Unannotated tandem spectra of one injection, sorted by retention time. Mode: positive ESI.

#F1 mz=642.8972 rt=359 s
#1 221.1438 / 119
#2 177.1167 / 638
#3 168.1109 / 99
#4 166.0941 / 111
#5 155.1032 / 154
#6 146.0977 / 245
#7 144.0806 / 193
#8 133.0896 / 1000
#9 124.0840 / 316
#10 102.0702 / 400

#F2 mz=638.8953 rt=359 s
#1 221.1438 / 147
#2 177.1166 / 596
#3 168.1112 / 118
#4 166.0940 / 187
#5 155.1030 / 126
#6 146.0976 / 253
#7 144.0811 / 314
#8 133.0895 / 1000
#9 124.0837 / 338
#10 102.0705 / 374

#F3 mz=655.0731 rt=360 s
#1 221.1147 / 107
#2 177.0935 / 500
#3 175.0774 / 59
#4 166.0720 / 95
#5 155.0825 / 150
#6 146.0782 / 225
#7 144.0616 / 103
#8 133.0723 / 1000
#9 124.0680 / 406
#10 102.0569 / 413

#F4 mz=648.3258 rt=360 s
#1 221.1148 / 224
#2 177.0939 / 644
#3 168.0880 / 136
#4 166.0724 / 169
#5 155.0829 / 183
#6 146.0776 / 263
#7 144.0616 / 215
#8 133.0716 / 1000
#9 124.0673 / 371
#10 102.0567 / 457

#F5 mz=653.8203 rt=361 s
#1 221.1149 / 92
#2 177.0935 / 490
#3 168.0889 / 73
#4 155.0826 / 199
#5 146.0784 / 289
#6 144.0613 / 87
#7 134.0746 / 83
#8 133.0722 / 1000
#9 124.0677 / 459
#10 102.0568 / 487

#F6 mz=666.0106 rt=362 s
#1 221.0911 / 91
#2 177.0744 / 502
#3 175.0584 / 67
#4 168.0708 / 72
#5 155.0657 / 214
#6 146.0625 / 279
#7 144.0461 / 66
#8 133.0580 / 1000
#9 124.0542 / 421
#10 102.0460 / 425

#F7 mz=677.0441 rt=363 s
#1 221.1003 / 89
#2 177.0818 / 529
#3 168.0777 / 91
#4 155.0722 / 225
#5 146.0690 / 236
#6 134.0667 / 72
#7 133.0631 / 1000
#8 131.0475 / 57
#9 124.0593 / 405
#10 102.0502 / 502

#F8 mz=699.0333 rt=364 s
#1 221.0942 / 123
#2 177.0768 / 573
#3 175.0610 / 68
#4 168.0729 / 98
#5 155.0679 / 174
#6 146.0645 / 312
#7 144.0477 / 75
#8 133.0598 / 1000
#9 124.0561 / 353
#10 102.0475 / 361

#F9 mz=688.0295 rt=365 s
#1 221.0936 / 88
#2 177.0769 / 443
#3 175.0605 / 70
#4 168.0730 / 67
#5 155.0678 / 242
#6 146.0643 / 290
#7 134.0615 / 71
#8 133.0596 / 1000
#9 124.0560 / 344
#10 102.0473 / 455

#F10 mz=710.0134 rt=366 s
#1 221.0865 / 84
#2 177.0706 / 477
#3 175.0552 / 58
#4 168.0672 / 80
#5 155.0625 / 187
#6 146.0593 / 229
#7 134.0576 / 59
#8 133.0551 / 1000
#9 124.0517 / 409
#10 102.0438 / 453

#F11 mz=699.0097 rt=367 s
#1 221.0865 / 106
#2 177.0704 / 399
#3 155.0620 / 193
#4 146.0594 / 301
#5 134.0579 / 89
#6 133.0545 / 1000
#7 131.0391 / 106
#8 124.0516 / 370
#9 111.0473 / 92
#10 102.0434 / 569

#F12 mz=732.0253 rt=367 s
#1 221.0872 / 92
#2 177.0715 / 517
#3 175.0554 / 68
#4 168.0680 / 100
#5 155.0636 / 199
#6 146.0602 / 247
#7 133.0557 / 1000
#8 131.0399 / 61
#9 124.0524 / 401
#10 102.0445 / 428

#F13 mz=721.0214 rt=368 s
#1 221.0866 / 70
#2 199.0792 / 62
#3 177.0711 / 524
#4 168.0678 / 85
#5 155.0631 / 209
#6 146.0601 / 266
#7 133.0554 / 1000
#8 124.0522 / 457
#9 117.0639 / 76
#10 102.0444 / 435

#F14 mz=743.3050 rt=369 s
#1 221.1690 / 118
#2 177.1371 / 505
#3 175.1208 / 63
#4 168.1301 / 77
#5 155.1208 / 186
#6 146.1142 / 303
#7 134.1081 / 68
#8 133.1050 / 1000
#9 124.0981 / 410
#10 102.0822 / 468

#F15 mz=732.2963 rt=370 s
#1 178.1402 / 70
#2 177.1367 / 448
#3 175.1210 / 79
#4 168.1299 / 82
#5 155.1211 / 214
#6 146.1141 / 219
#7 133.1044 / 1000
#8 124.0978 / 401
#9 117.1072 / 73
#10 102.0822 / 391

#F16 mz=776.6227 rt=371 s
#1 221.2531 / 120
#2 199.2281 / 75
#3 177.2043 / 529
#4 175.1864 / 68
#5 168.1938 / 89
#6 155.1797 / 188
#7 146.1697 / 304
#8 133.1556 / 1000
#9 124.1454 / 385
#10 102.1209 / 353

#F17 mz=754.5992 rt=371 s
#1 221.2528 / 79
#2 177.2042 / 471
#3 175.1870 / 82
#4 168.1936 / 73
#5 155.1798 / 246
#6 146.1697 / 304
#7 133.1550 / 1000
#8 131.1381 / 64
#9 124.1454 / 347
#10 102.1209 / 438

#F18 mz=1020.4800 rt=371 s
#1 221.2528 / 217
#2 177.2041 / 602
#3 175.1872 / 93
#4 168.1938 / 119
#5 155.1787 / 189
#6 146.1691 / 202
#7 133.1552 / 1000
#8 124.1452 / 274
#9 117.1519 / 84
#10 102.1205 / 197

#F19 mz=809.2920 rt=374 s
#1 221.1527 / 117
#2 199.1374 / 61
#3 177.1238 / 540
#4 175.1072 / 79
#5 168.1172 / 102
#6 155.1089 / 182
#7 146.1030 / 304
#8 133.0950 / 1000
#9 124.0888 / 355
#10 102.0745 / 375

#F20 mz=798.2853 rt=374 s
#1 221.1522 / 104
#2 177.1237 / 590
#3 175.1075 / 79
#4 168.1166 / 79
#5 155.1088 / 187
#6 146.1030 / 326
#7 133.0948 / 1000
#8 131.0787 / 73
#9 124.0885 / 438
#10 102.0744 / 402

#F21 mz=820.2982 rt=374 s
#1 221.1523 / 142
#2 199.1377 / 76
#3 177.1237 / 532
#4 175.1072 / 70
#5 168.1176 / 92
#6 155.1089 / 177
#7 146.1031 / 266
#8 133.0948 / 1000
#9 124.0888 / 318
#10 102.0743 / 299

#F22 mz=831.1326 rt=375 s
#1 221.1063 / 121
#2 199.0956 / 79
#3 177.0866 / 549
#4 175.0709 / 72
#5 168.0820 / 92
#6 155.0764 / 185
#7 146.0725 / 311
#8 133.0670 / 1000
#9 124.0628 / 420
#10 102.0531 / 321

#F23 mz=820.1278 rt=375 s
#1 221.1064 / 130
#2 199.0961 / 94
#3 177.0862 / 571
#4 175.0703 / 72
#5 168.0820 / 102
#6 155.0764 / 219
#7 146.0723 / 299
#8 133.0667 / 1000
#9 124.0624 / 444
#10 102.0527 / 419

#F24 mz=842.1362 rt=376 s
#1 221.1065 / 125
#2 199.0966 / 71
#3 177.0865 / 583
#4 175.0710 / 78
#5 168.0823 / 110
#6 155.0765 / 200
#7 146.0724 / 285
#8 133.0669 / 1000
#9 124.0627 / 345
#10 102.0529 / 313

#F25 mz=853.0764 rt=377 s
#1 221.0888 / 122
#2 199.0808 / 77
#3 177.0728 / 560
#4 168.0693 / 94
#5 155.0643 / 174
#6 146.0610 / 317
#7 133.0566 / 1000
#8 124.0531 / 355
#9 117.0649 / 71
#10 102.0451 / 285

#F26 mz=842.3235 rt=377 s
#1 221.0888 / 114
#2 199.0802 / 79
#3 177.0725 / 522
#4 175.0572 / 80
#5 168.0690 / 114
#6 155.0644 / 210
#7 146.0612 / 317
#8 133.0566 / 1000
#9 124.0530 / 451
#10 102.0448 / 382

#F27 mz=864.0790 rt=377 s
#1 221.0885 / 157
#2 177.0727 / 572
#3 175.0569 / 68
#4 168.0693 / 101
#5 155.0646 / 168
#6 146.0611 / 279
#7 133.0567 / 1000
#8 131.0404 / 68
#9 124.0531 / 375
#10 102.0449 / 312

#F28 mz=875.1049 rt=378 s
#1 221.0944 / 120
#2 199.0854 / 98
#3 177.0769 / 538
#4 175.0608 / 86
#5 168.0734 / 99
#6 155.0683 / 196
#7 146.0647 / 363
#8 133.0599 / 1000
#9 124.0561 / 349
#10 102.0474 / 322

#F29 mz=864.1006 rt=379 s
#1 221.0946 / 158
#2 199.0844 / 94
#3 177.0766 / 611
#4 168.0727 / 111
#5 155.0680 / 229
#6 146.0645 / 292
#7 133.0596 / 1000
#8 124.0558 / 474
#9 117.0673 / 95
#10 102.0471 / 396

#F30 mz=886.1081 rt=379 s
#1 221.0943 / 164
#2 199.0852 / 85
#3 177.0767 / 523
#4 175.0616 / 79
#5 168.0730 / 103
#6 155.0680 / 193
#7 146.0646 / 246
#8 133.0597 / 1000
#9 124.0558 / 368
#10 102.0475 / 284

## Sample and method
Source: Homo sapiens
MS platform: maXis
Material: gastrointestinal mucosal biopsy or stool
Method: aqueous extract, maXis
Dataset: Human dataset
Tags: Human, Gastrointestinal tract
MassIVE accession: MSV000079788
